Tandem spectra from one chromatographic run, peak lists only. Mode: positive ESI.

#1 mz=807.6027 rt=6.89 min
Main peaks [> 20 %]: [786.599 787.599 184.073]
Other peaks [≤ 20 %]: [788.606 185.075 749.509 625.522]

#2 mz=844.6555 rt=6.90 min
Main peaks [> 20 %]: [786.600 844.646]
Other peaks [≤ 20 %]: [184.073]

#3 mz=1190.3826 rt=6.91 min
Main peaks [> 20 %]: [808.576 786.598 1190.389 809.575]
Other peaks [≤ 20 %]: [787.598 810.589 184.073]

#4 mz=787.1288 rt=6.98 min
Main peaks [> 20 %]: [184.074 185.076]
Other peaks [≤ 20 %]: [785.095 125.001]

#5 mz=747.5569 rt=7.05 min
Main peaks [> 20 %]: [606.543 184.073]
Other peaks [≤ 20 %]: [604.538 605.539 185.076 186.079]

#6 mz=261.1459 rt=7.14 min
Main peaks [> 20 %]: [98.976 158.994 99.979 140.005 159.992]
Other peaks [≤ 20 %]: [141.000 244.116 159.036 160.032 244.129 201.022 201.056 201.062 141.046 220.062 174.086 83.000 160.041 160.007]

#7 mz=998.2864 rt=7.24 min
Main peaks [> 20 %]: [998.288]
Other peaks [≤ 20 %]: [371.101 355.070 429.089 445.120 963.253 503.109 341.018 281.050 267.000 519.137 223.062 221.084 415.040 297.082 720.552 947.244 824.616 981.578 593.157 207.032]

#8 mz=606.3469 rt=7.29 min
Main peaks [> 20 %]: [279.116 280.119 336.182 335.178 272.210 223.052 550.257 271.206 224.056 494.194]
Other peaks [≤ 20 %]: [297.126 215.144 298.129 216.147 343.086 241.063 344.090 244.178 604.387 493.186 438.133 243.175]

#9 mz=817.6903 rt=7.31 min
Main peaks [> 20 %]: [759.628 184.073 759.563 758.594 811.667]
Other peaks [≤ 20 %]: [758.512 634.609 465.350 655.617 186.073 610.604 602.601 758.544 799.684 185.076 124.999]

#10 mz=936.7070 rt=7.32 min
Main peaks [> 20 %]: [762.597 936.715]
Other peaks [≤ 20 %]: [184.073]

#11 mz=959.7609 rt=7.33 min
Main peaks [> 20 %]: [785.649 959.757]
Other peaks [≤ 20 %]: [184.072]

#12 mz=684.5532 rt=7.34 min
Main peaks [> 20 %]: [684.561 649.516 667.527 337.271 387.291]
Other peaks [≤ 20 %]: [313.254 171.118]

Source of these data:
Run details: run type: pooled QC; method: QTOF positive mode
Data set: Metabolomics Workbench ST000683 - GNPS - Untargeted Lipidomics for hepatic lipid profile wild type versus knockout
Tags: Metabolomics Workbench, ST000683, MS analysis
